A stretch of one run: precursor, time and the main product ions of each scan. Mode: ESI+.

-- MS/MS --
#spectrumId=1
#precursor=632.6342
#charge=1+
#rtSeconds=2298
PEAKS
109.0461:11
252.2610:118
263.8460:21
264.2371:1000
266.2421:13
282.3040:158
354.8030:23
368.1730:13
383.0580:18
396.6511:11
425.0551:20
439.7660:24
466.8091:48
481.8591:13
508.8810:62
523.9640:34
550.9860:43
602.6141:12
614.7111:55
632.6301:111

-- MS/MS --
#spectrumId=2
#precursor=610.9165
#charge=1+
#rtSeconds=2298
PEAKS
91.0370:64
221.1900:135
239.0811:189
285.0850:156
286.1771:114
298.9111:227
300.0520:95
354.9480:476
355.2690:221
356.1021:1000
356.8911:77
379.0550:64
385.0080:97
400.7971:87
426.9110:230
441.9480:113
468.8300:175
472.7350:75
483.8380:95
510.9571:299
514.7370:126
542.8781:134

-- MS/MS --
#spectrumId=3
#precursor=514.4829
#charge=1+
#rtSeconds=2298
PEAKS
71.0450:96
85.0480:34
88.0651:1000
100.1360:149
134.9720:53
355.6691:34
356.7350:368
357.3780:44
370.7050:40
374.6840:54
385.2160:109
399.0831:82
399.8930:33
403.2730:46
427.0300:97
429.3460:53
431.0540:97
443.9600:64
458.2420:57
461.1880:60
461.6771:32
496.4940:50

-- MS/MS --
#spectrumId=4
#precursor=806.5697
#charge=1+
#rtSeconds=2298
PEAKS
86.0720:50
125.0440:19
146.8990:31
184.0820:1000
601.5970:27
623.5021:118
747.5151:57

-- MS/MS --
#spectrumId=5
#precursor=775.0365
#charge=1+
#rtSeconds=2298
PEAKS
184.0320:79
314.3040:364
315.3240:1000
355.7090:56
383.6780:145
425.7831:147
440.8180:111
467.1290:50
467.8220:189
482.8980:119
483.7631:55
509.9180:304
513.8430:185
514.6170:45
524.7600:57
526.0150:39
536.8630:44
541.9040:199
577.9460:131
591.0040:80
605.0330:125
715.0150:165

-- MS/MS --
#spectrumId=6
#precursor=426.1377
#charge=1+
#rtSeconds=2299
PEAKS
56.9720:40
59.0401:38
69.0941:42
85.0130:44
88.0850:31
95.0360:33
101.0571:159
143.1330:31
152.8691:30
202.9590:27
229.0180:348
270.9910:260
349.1140:95
354.7061:60
355.7260:1000
356.8900:34
358.4330:34
383.3781:43
383.9101:133
397.7711:38
401.8071:58
409.2151:27

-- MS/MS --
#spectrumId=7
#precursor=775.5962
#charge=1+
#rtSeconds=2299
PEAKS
85.9940:151
146.8920:438
184.0730:555
184.9990:129
314.2060:353
315.3240:1000
356.6901:57
426.7350:114
441.7340:55
468.9070:91
483.8750:76
510.9520:285
514.7861:78
526.9710:51
542.8920:100
570.6400:319
579.0300:84
592.5571:824
606.0811:97
651.5781:49
716.4210:618
775.5990:508

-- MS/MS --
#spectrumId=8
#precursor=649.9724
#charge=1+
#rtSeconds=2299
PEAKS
381.7161:239
397.2170:95
399.7170:100
423.7691:277
438.6650:187
439.0690:112
442.2120:108
456.6790:108
465.7620:211
466.1290:121
480.8351:266
498.0860:140
498.7921:155
507.8820:460
508.4390:109
511.7521:120
522.7000:255
523.0660:234
539.8030:129
550.0120:1000
554.8120:114
582.0580:256

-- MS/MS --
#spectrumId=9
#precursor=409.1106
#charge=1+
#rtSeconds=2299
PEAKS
56.9580:102
69.0551:155
71.0390:115
80.9290:50
83.0630:88
84.9160:122
95.0460:125
100.9820:46
109.1250:112
121.1610:71
122.9600:150
145.1860:64
149.1281:62
165.0631:73
229.0000:721
271.0381:1000
305.0480:48
349.0690:69
352.7170:176
355.0190:46
373.2151:80
391.2381:64

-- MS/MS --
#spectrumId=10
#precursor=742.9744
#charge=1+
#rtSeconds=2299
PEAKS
184.0000:792
412.0340:180
425.7210:126
426.8040:435
427.9160:96
440.8681:136
453.9140:381
467.5480:120
468.6790:234
469.3111:136
469.7900:138
478.7021:120
495.4990:119
495.8500:402
496.2210:148
510.7430:281
511.0690:134
525.0200:218
537.9371:1000
619.4880:102
619.8671:721
700.9731:105

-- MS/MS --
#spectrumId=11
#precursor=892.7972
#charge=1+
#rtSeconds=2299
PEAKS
81.0020:236
95.0300:185
107.0111:141
109.1120:184
120.9701:216
123.1131:180
137.1001:162
145.1031:171
147.0080:184
184.0500:240
339.1640:286
547.4140:329
571.5360:144
573.4290:218
577.5220:483
579.6841:149
591.6230:159
593.4730:336
619.5580:1000
623.4641:170
624.6541:183
807.5700:461

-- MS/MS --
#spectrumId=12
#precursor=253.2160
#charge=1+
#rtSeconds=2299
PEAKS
54.9450:204
57.0080:818
59.0321:150
66.9240:227
69.0041:403
70.9800:201
81.0090:365
83.0581:201
84.9771:240
95.0720:431
97.0120:321
98.9400:937
109.1360:330
123.0451:224
141.0760:811
150.9680:230
155.1000:143
179.0590:300
197.0740:1000
225.1560:145
228.9850:412
235.1550:333

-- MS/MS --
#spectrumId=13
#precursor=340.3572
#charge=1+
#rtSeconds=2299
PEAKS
54.9821:248
56.9891:1000
68.9731:315
71.0361:476
83.0620:481
88.0980:265
95.1140:509
100.1380:715
110.0320:262
111.0700:404
123.0910:325
132.9901:258
165.0350:276
210.1431:769
213.1081:748
221.1631:413
227.2710:449
267.1251:301
276.9830:384
284.2530:454
323.3130:284
326.2390:257

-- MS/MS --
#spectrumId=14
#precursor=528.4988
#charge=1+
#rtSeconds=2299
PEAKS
102.1100:253
104.1040:825
122.9810:10
145.0551:13
184.0661:1000
258.0570:30
297.0510:15
346.3030:27
452.5120:25
511.4271:240

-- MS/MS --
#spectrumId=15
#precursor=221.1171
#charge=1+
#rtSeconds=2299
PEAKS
56.9780:76
57.9960:40
73.0451:1000
74.0300:593
74.9051:40
87.0571:136
88.0910:41
91.0971:947
92.0620:499
95.0660:49
96.0600:91
123.9830:61
137.0691:57
138.0591:60
152.0941:63
162.1860:87
164.1251:36
165.9600:122
176.0630:34
180.0600:102
193.9761:50
204.0661:34

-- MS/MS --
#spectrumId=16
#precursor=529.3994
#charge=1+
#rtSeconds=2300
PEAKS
74.0281:36
86.1011:67
87.0150:25
102.0520:85
104.1320:731
109.1230:24
127.1621:41
184.0720:1000
184.8020:25
185.1830:209
208.9150:35
227.2680:23
267.2891:41
283.7220:32
353.9671:25
369.2940:303
391.2010:40
404.1250:24
411.4210:28
453.2141:27
512.4160:277
513.5360:34

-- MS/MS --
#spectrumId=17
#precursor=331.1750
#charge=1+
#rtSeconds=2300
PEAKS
56.9940:76
71.0820:118
72.9500:77
81.0830:120
83.1171:60
85.0680:91
91.0730:137
91.9151:71
95.0780:118
97.0790:59
98.9881:1000
108.0340:222
109.0431:99
135.1520:53
149.0170:124
174.8730:78
176.8940:69
203.0880:61
228.7840:62
229.1880:123
271.0790:95
313.1750:92

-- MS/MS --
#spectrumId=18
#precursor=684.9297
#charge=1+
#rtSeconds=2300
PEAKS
73.0421:139
91.0340:142
220.9940:146
224.9351:248
239.0921:343
239.9691:122
295.9940:110
299.1060:126
341.8720:147
355.0291:255
356.0570:437
358.8370:344
359.2160:365
360.0010:1000
411.0800:115
426.8900:110
429.1560:296
430.0800:410
430.4030:195
518.7891:189
552.9670:153
620.9741:210

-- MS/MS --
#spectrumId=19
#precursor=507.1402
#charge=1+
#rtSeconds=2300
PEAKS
69.0341:68
71.1051:62
83.0731:88
104.0751:60
123.0421:1000
124.0700:338
134.9160:80
142.0680:72
184.0880:85
237.1681:68
302.0771:79
321.3051:68
353.7810:408
356.0860:85
381.8570:694
411.9590:125
412.2730:71
423.7440:245
424.1190:74
464.1440:102
490.2080:78
490.5830:141

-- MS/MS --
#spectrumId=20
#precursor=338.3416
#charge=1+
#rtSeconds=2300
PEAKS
54.9910:294
56.9641:1000
69.0140:506
71.0400:285
83.1130:431
97.0830:340
100.1330:645
109.0361:206
110.0300:255
149.1111:220
151.0010:210
165.0271:431
182.1130:391
210.2271:498
213.1131:686
221.0830:451
227.1480:752
249.1520:510
276.7061:245
284.1710:334
305.3570:272
323.1690:255

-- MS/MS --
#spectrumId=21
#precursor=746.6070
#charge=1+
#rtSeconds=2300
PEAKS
85.9701:27
108.9910:21
124.8820:37
146.9120:82
170.0841:23
184.1320:1000
185.1351:227
219.0491:18
228.9231:33
271.1770:19
275.0150:17
286.2840:186
287.2930:194
434.9400:21
477.0740:18
589.5640:16
601.5941:63
602.1901:24
606.6191:26
623.5861:172
623.9870:43
711.7560:22

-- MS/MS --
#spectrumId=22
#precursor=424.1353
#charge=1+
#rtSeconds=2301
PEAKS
59.9551:46
70.9430:50
83.9920:57
84.9620:59
89.0340:141
97.0661:55
99.0640:1000
100.9030:72
133.0890:68
211.0381:65
239.1010:185
353.7510:820
355.4001:60
355.9311:83
359.9210:39
364.4321:51
378.3050:67
381.7920:63
395.7090:64
399.2520:42
406.4201:61
407.3461:67

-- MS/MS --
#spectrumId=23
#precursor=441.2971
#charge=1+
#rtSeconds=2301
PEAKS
54.9180:29
70.9710:47
81.0451:45
83.0720:58
85.0180:41
95.1030:46
99.0711:1000
111.0130:50
127.0690:38
135.1090:60
153.1060:32
159.1010:130
162.9900:31
165.0331:31
181.1001:130
199.0260:69
217.1750:40
329.1711:58
341.3470:83
352.2260:349
381.3030:106
385.1601:93

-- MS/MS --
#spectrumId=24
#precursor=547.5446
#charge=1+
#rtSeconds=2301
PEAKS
69.0900:881
71.0321:546
81.0890:650
82.9191:930
85.0260:304
95.0660:589
97.1200:1000
109.0150:569
111.0020:388
121.0941:562
123.0340:317
125.0750:305
133.0071:374
135.0580:681
184.0180:276
219.1110:504
223.1991:332
227.2530:291
237.2131:624
251.2270:721
285.0421:276
305.1250:361

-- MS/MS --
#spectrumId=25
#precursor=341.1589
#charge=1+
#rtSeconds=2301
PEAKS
54.9880:96
56.9590:201
66.9830:37
69.0201:81
71.0041:115
73.0610:1000
75.0510:44
85.0650:144
90.9800:989
92.9310:33
95.1210:98
98.9881:713
111.0671:44
123.0361:47
165.0720:42
187.0371:35
211.1710:32
269.0571:48
281.1210:71
285.1850:63
299.0150:39
324.9870:351

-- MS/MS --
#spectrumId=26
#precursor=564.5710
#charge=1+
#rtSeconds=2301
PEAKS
69.0260:499
83.0130:738
85.0551:467
95.0680:584
96.9710:573
120.9030:1000
124.9870:398
129.0141:379
135.0121:379
139.0800:418
149.0631:278
166.9240:301
193.0710:439
213.2150:272
219.2400:692
227.0620:238
233.0660:255
237.2020:295
251.1240:319
494.7680:252
522.9720:572
546.5950:398

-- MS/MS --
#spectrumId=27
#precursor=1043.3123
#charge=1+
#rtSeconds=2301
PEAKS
356.6581:346
384.6541:688
398.9140:159
399.6631:217
425.7260:178
426.8510:298
441.7260:131
467.7620:196
468.8380:646
484.0280:143
509.9281:143
510.9440:631
524.6810:116
525.8840:403
551.1960:84
552.0831:88
552.9980:1000
585.0231:194
605.0790:90
698.8840:152
699.2800:84
828.4980:88

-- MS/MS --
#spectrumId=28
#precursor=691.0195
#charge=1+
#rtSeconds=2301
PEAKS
290.9840:120
380.7411:323
395.8520:112
422.8200:245
423.1981:177
437.6951:143
438.9311:217
454.9980:251
464.8440:386
469.3690:130
479.9750:187
480.7711:228
506.8350:168
508.2620:142
511.9951:112
520.9970:115
521.8430:460
523.0130:116
524.8831:137
548.6550:227
549.0990:1000
631.0540:164

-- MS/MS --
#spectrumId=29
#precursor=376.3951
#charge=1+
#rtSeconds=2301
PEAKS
56.9291:605
71.0590:276
81.0091:523
85.0210:422
95.0980:305
97.0701:224
102.0901:570
123.1301:407
124.0840:343
125.1240:389
130.0680:292
133.0741:368
147.0960:837
161.0071:658
186.9380:245
201.2020:232
215.0500:358
238.1420:311
257.2671:225
316.2950:221
341.1080:1000
358.2590:286

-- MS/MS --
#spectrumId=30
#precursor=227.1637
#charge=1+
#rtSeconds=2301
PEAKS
54.9481:1000
56.9700:43
67.0501:21
69.0530:25
71.0140:15
72.9510:194
79.0960:12
81.0010:21
83.0191:491
93.0570:16
95.0290:44
97.0500:25
100.1250:72
106.9790:27
107.9780:13
109.0800:29
121.0820:28
123.0640:25
125.0810:15
169.0500:13
181.1971:13
209.1360:55

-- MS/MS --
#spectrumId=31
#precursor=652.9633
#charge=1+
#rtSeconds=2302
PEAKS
359.8430:72
387.8460:136
401.9350:73
402.4730:73
430.0990:129
444.7331:115
467.1400:107
469.9480:72
471.7010:367
472.0940:323
486.0450:78
486.4870:72
504.7251:91
508.7971:163
513.8000:404
517.9521:98
528.8100:343
531.8860:298
553.9341:105
555.9470:1000
580.3561:72
587.9711:168

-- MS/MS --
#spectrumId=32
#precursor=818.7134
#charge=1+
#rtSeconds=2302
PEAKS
125.0140:89
146.8430:32
169.0941:31
184.1091:1000
184.9031:93
185.9850:51
187.0311:44
314.1641:31
497.5870:37
508.4080:44
511.8661:28
517.8900:33
518.5471:30
523.6110:37
524.4790:55
545.4340:46
572.4600:30
573.6381:36
577.7920:63
635.5100:92
759.5891:117
818.7210:173

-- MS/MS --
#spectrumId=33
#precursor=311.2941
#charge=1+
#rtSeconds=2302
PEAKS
56.9581:78
58.9581:33
68.9510:69
71.0210:34
73.0350:209
81.0331:26
85.1200:58
91.0710:169
97.0851:70
100.9920:26
109.1100:54
111.0410:27
123.0410:24
135.1171:28
143.0490:25
161.0421:25
221.1590:798
225.0791:412
227.0731:49
239.0010:1000
251.2260:34
293.1130:32

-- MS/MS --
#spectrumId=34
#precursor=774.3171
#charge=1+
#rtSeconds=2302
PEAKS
147.0080:241
184.0520:355
315.3781:221
316.3550:193
356.7250:260
384.7600:599
399.7271:232
426.8210:658
468.6580:359
469.0830:280
483.8830:378
484.8080:133
510.9090:1000
514.8290:456
542.9561:398
578.9310:543
592.0040:227
593.5760:340
605.9760:383
652.7110:198
715.9921:415
717.5681:360

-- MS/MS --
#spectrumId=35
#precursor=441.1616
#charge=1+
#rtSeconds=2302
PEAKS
56.9630:40
69.0600:32
80.8981:42
82.9601:43
95.0541:35
99.0540:1000
102.0930:41
117.0860:27
127.1330:50
135.1270:31
158.9560:96
180.9850:60
198.9800:41
203.0860:45
265.2710:46
315.1230:49
352.1020:364
357.1140:95
370.8100:47
371.1110:49
381.2591:131
385.1340:33

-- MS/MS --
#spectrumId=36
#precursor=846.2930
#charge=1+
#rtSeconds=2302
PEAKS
72.9231:134
149.0350:243
166.9901:74
183.9940:371
221.0201:505
225.0340:753
226.0770:55
239.0880:1000
286.2810:487
295.1000:357
299.0340:491
312.9580:57
368.9820:67
398.6721:90
405.2910:85
477.1781:67
550.3110:73
562.1221:76
663.5910:99
702.8090:53
787.5870:86
828.6850:72

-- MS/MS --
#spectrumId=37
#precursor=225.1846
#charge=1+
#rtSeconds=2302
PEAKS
42.9511:26
54.9701:1000
56.9940:103
66.9890:34
68.9850:91
78.9670:118
81.0090:317
83.1060:47
92.9751:25
95.1130:101
99.0460:41
105.0090:642
109.1020:53
123.0650:32
137.1650:78
147.0441:108
151.0390:27
165.0980:40
168.8800:38
197.0950:109
207.1390:28
208.9731:26

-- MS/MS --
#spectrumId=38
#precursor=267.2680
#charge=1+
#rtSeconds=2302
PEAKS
56.9370:1000
69.0250:221
71.0461:120
81.0490:122
83.0950:122
85.0750:114
95.0861:266
97.1000:287
99.0620:256
107.1051:152
109.0180:279
111.0060:139
121.0370:180
123.1510:163
133.1530:153
137.0920:125
147.0851:125
149.1180:200
165.0270:163
179.1610:118
207.0800:125
249.2731:144

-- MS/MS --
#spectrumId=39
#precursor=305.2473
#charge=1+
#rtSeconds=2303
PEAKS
55.0551:53
57.0400:22
69.0161:468
81.0411:49
88.0551:32
91.1261:24
95.0170:34
99.0280:95
101.0710:36
105.0911:22
108.8991:26
111.0881:1000
112.9960:110
120.9960:41
134.9220:26
138.0900:22
142.9710:25
199.0080:47
205.0191:22
215.2301:54
225.0091:27
258.8910:23

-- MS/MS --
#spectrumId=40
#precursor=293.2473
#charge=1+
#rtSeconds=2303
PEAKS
56.9911:63
58.9890:47
69.0860:59
71.0660:52
82.9700:52
95.1020:41
101.0451:451
107.1000:33
109.0070:49
111.0691:45
121.0830:33
123.0090:1000
147.1351:29
148.9330:147
151.0331:30
177.2130:30
197.0340:87
233.1691:46
237.0480:42
247.2220:46
250.9721:34
275.0840:43

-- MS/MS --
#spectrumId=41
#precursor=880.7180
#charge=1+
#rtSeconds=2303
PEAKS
86.0490:152
104.0850:144
105.0060:94
120.9520:92
123.0750:176
147.0480:97
184.0201:1000
185.0880:207
197.1530:337
213.0520:96
237.0151:135
305.7470:125
306.0721:392
306.9630:148
321.0030:94
478.3340:108
585.3130:115
604.5840:238
625.9190:101
780.7010:164
796.7320:103
863.8150:92

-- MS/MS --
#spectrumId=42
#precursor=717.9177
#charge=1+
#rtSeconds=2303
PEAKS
184.1181:795
384.7440:258
386.6700:818
400.8021:492
427.6581:258
428.8300:1000
443.7061:290
470.7190:410
471.0260:328
481.8830:269
485.7780:338
512.9080:947
516.8080:404
517.7150:270
523.7520:431
538.0130:226
544.8071:312
565.7980:257
580.9280:442
593.9551:349
608.1201:399
658.1450:228

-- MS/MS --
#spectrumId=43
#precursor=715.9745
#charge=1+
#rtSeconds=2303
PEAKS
356.8160:366
384.7930:794
399.6520:282
400.7900:197
425.7740:125
426.8730:743
441.7680:387
468.7810:797
483.8450:342
510.9220:1000
514.8561:324
515.8010:89
521.8561:82
526.9700:88
536.9530:117
537.7850:101
542.8821:290
563.8730:138
564.8160:137
578.9221:574
591.9590:194
605.9860:430

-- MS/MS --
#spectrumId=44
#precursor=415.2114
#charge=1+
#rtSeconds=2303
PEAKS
56.9260:20
70.9530:37
72.9721:38
73.9830:70
85.0240:68
91.1261:46
99.0190:39
110.9781:49
114.0840:23
119.0731:1000
120.1561:628
128.8470:20
133.0540:24
134.9660:19
136.1021:27
151.0391:17
202.0241:37
255.0991:20
295.0240:21
345.1900:25
345.9560:89
381.1250:19

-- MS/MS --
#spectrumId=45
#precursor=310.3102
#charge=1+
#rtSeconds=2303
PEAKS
56.9520:262
58.9920:618
59.9250:152
69.0341:199
71.0211:120
83.0701:193
97.0480:191
100.0900:130
100.9880:1000
107.0270:97
109.0380:92
111.0830:102
123.0970:118
124.0440:73
128.1230:76
134.9440:82
219.0770:74
228.2151:75
250.1661:107
265.1960:183
275.3160:106
293.3610:72

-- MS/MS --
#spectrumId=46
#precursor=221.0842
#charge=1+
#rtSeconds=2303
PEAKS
44.9721:39
55.0030:25
56.9931:81
72.9951:204
74.0610:29
74.9760:84
80.9860:31
91.1200:194
92.1030:39
92.9721:84
95.0610:46
107.0620:35
109.0241:45
121.0681:62
135.0771:40
148.9771:1000
163.1210:33
167.0290:30
177.0430:98
181.1660:27
205.0370:26
208.9940:69

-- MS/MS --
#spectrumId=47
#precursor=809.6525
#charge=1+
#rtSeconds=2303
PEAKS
86.0981:71
124.9881:13
146.9260:64
184.0230:1000
185.0421:133
604.6041:59
625.5410:24
626.5881:203
750.5810:117

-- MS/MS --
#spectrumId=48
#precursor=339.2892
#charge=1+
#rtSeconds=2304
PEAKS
55.0071:394
56.9781:875
66.9800:294
68.9560:924
71.0511:416
80.9750:473
83.1131:1000
84.1190:254
85.1040:275
93.0860:247
97.0871:918
98.0460:289
111.0260:480
112.0980:244
114.1050:290
121.0230:299
125.0740:338
135.0470:378
163.0440:284
283.1410:573
304.3170:559
322.2810:300

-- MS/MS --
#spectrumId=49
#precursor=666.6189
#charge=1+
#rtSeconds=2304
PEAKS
108.8760:182
135.0090:220
161.1721:235
369.3271:1000
369.7740:159
416.7080:162
431.8550:307
496.1050:208
497.4120:517
498.4050:263
500.8270:487
515.9100:450
542.3200:519
542.7070:618
553.3840:595
554.2820:715
557.1750:195
610.4790:307
625.0290:324
631.9320:179
648.4940:159
648.8020:279

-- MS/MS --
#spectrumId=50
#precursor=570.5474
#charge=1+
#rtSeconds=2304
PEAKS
67.0250:750
68.9890:318
70.9940:454
81.0800:1000
82.1010:179
83.1180:636
85.0100:363
97.0681:440
105.1330:279
109.0330:338
121.1311:701
123.0891:240
133.1710:356
135.1251:297
137.0610:200
138.0950:221
225.0870:320
255.1551:214
272.3130:293
273.3440:346
285.3510:231
511.3891:187

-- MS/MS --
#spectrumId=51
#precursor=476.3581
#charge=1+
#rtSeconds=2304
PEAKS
73.0190:85
90.9980:106
117.0780:71
149.0130:448
159.0590:32
167.0491:456
202.2470:32
221.0341:584
222.9470:31
225.0011:792
226.9910:149
239.0070:1000
281.0980:157
284.8300:45
295.0991:620
299.0211:813
312.9170:87
313.2660:82
339.1590:58
355.0131:92
369.1511:702
381.2510:226

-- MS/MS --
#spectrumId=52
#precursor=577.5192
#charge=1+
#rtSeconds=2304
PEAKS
67.0290:326
68.9830:248
71.0471:543
81.0800:803
85.1130:251
93.1211:185
95.0720:1000
96.9861:415
99.0510:123
109.0531:719
121.1391:374
123.0961:489
135.1301:349
137.0620:180
149.1661:168
165.0680:138
202.1050:262
219.1810:132
265.2801:230
313.1880:163
426.7201:163
559.1910:127

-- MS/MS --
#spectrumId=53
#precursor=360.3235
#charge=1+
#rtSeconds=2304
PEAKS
56.9240:907
81.0171:352
95.1030:777
99.1011:769
99.9410:350
102.0080:612
109.0630:673
114.8730:455
120.9301:365
123.1560:532
128.9480:1000
133.0220:504
137.1030:483
141.9251:896
163.0880:543
164.1270:626
184.9400:588
297.2010:412
301.1310:722
305.1641:409
318.9630:388
343.1820:867

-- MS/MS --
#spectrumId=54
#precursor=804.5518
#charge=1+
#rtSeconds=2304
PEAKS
81.0450:26
142.0590:22
146.9930:177
184.0660:156
313.3611:50
441.1710:32
441.4831:21
478.2520:21
489.2460:35
495.2520:114
509.4200:38
521.5100:27
545.4001:33
547.5630:35
551.3450:172
599.4221:114
599.8080:33
607.2711:93
607.5801:88
621.5530:1000
663.4490:70
745.5361:349

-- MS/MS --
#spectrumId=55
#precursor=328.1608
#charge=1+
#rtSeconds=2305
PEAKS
56.9360:95
68.9310:41
72.8900:75
91.0180:54
95.0440:43
98.9680:301
123.0810:56
137.0181:42
138.9550:62
141.9281:40
153.1280:61
184.1691:46
216.1331:44
221.1030:594
224.9090:175
225.2341:143
226.9131:46
228.9490:42
233.9990:59
239.0401:1000
247.2151:45
310.1680:61

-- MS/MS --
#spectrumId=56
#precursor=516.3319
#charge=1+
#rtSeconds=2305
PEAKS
74.0761:36
85.0981:118
97.0701:29
102.1031:1000
127.0780:129
134.9220:68
173.9960:26
280.9081:25
295.1300:31
327.3530:84
327.9831:41
355.3221:289
369.8480:42
398.7511:36
404.2830:49
422.0240:40
425.3481:26
456.3000:50
480.2431:25
496.3661:45
498.4320:37
498.9020:27

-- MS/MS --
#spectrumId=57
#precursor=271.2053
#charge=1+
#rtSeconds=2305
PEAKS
54.9761:286
56.9570:243
69.0520:243
70.9930:200
81.0330:227
82.9900:205
85.0491:177
97.0630:208
109.0270:168
111.0080:152
123.0941:145
130.1431:685
135.0691:149
141.9890:1000
147.0830:227
183.1241:147
197.0961:221
201.1791:164
211.1201:143
215.1520:143
229.1400:235
253.1741:162

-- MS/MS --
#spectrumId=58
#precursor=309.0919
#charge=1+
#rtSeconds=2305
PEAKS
56.9980:167
58.9490:1000
68.9770:43
81.0351:50
83.0580:38
85.0140:31
95.0900:88
109.0920:49
117.0540:69
120.9650:69
123.0061:362
135.0291:34
136.9860:30
151.0690:41
189.0200:34
195.1250:31
207.1271:31
213.1501:61
245.0820:35
249.0350:38
253.1841:30
291.1311:47

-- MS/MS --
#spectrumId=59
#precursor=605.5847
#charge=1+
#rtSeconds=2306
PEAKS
69.0150:47
71.0140:54
81.0971:77
82.9850:64
85.1070:47
95.0421:127
97.0680:55
109.0600:47
121.0720:32
225.2190:85
236.1060:32
247.1141:41
264.2280:127
265.1920:57
299.3330:939
345.2601:31
345.9380:43
346.3701:1000
346.9120:41
430.8100:35
499.8640:40
570.5931:914

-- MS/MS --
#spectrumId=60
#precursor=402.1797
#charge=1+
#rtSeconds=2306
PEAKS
72.9810:102
91.1150:102
99.0001:1000
100.0010:484
129.0130:118
148.8920:211
149.9920:110
166.9930:212
168.0770:115
171.1270:351
221.0560:307
222.1090:429
225.0600:755
226.0530:995
226.7700:119
239.1160:494
240.0461:580
295.0521:231
296.1111:718
299.0760:120
300.1971:315
314.1050:201

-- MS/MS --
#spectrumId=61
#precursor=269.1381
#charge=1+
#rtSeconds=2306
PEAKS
42.9200:78
45.9480:69
54.9600:414
57.0130:615
68.9380:117
70.0720:184
71.0180:332
83.0611:93
85.0800:127
87.9581:74
95.0270:102
99.0960:1000
100.1060:593
103.0940:72
135.8790:72
158.1060:243
166.9990:86
168.1380:90
196.0820:110
199.9891:73
228.0240:202
252.2761:119

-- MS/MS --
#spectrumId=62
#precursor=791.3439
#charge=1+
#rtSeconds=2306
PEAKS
85.9810:68
95.0410:22
104.0570:21
121.0740:21
134.9781:19
146.9241:21
184.1060:1000
185.0670:26
262.2451:17
264.2330:19
314.2281:235
315.3250:357
393.9970:14
493.6501:17
521.4000:34
547.6620:32
609.6530:40
651.4791:14
750.0950:15
774.7060:23
775.1430:57
775.4850:111

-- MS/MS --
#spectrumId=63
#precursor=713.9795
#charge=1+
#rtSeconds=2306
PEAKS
354.7700:445
382.7820:771
397.7730:319
398.7891:202
424.8650:792
439.9680:219
466.8650:811
470.7440:140
481.7801:365
493.8380:146
508.9640:1000
512.8691:342
514.0231:100
519.9750:101
524.9970:91
540.9730:347
547.8990:92
561.9540:141
562.8250:244
576.9901:439
589.9210:264
604.0231:554

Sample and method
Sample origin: Homo sapiens
Mass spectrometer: Orbitrap Eclipse
Preparation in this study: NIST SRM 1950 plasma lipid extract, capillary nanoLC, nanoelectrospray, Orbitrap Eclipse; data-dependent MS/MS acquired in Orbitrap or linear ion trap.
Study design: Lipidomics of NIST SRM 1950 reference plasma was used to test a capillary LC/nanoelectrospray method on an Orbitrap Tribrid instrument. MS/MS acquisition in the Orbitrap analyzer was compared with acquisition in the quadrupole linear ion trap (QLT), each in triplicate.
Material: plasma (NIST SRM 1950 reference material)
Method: MS/MS in quadrupole linear ion trap
Project: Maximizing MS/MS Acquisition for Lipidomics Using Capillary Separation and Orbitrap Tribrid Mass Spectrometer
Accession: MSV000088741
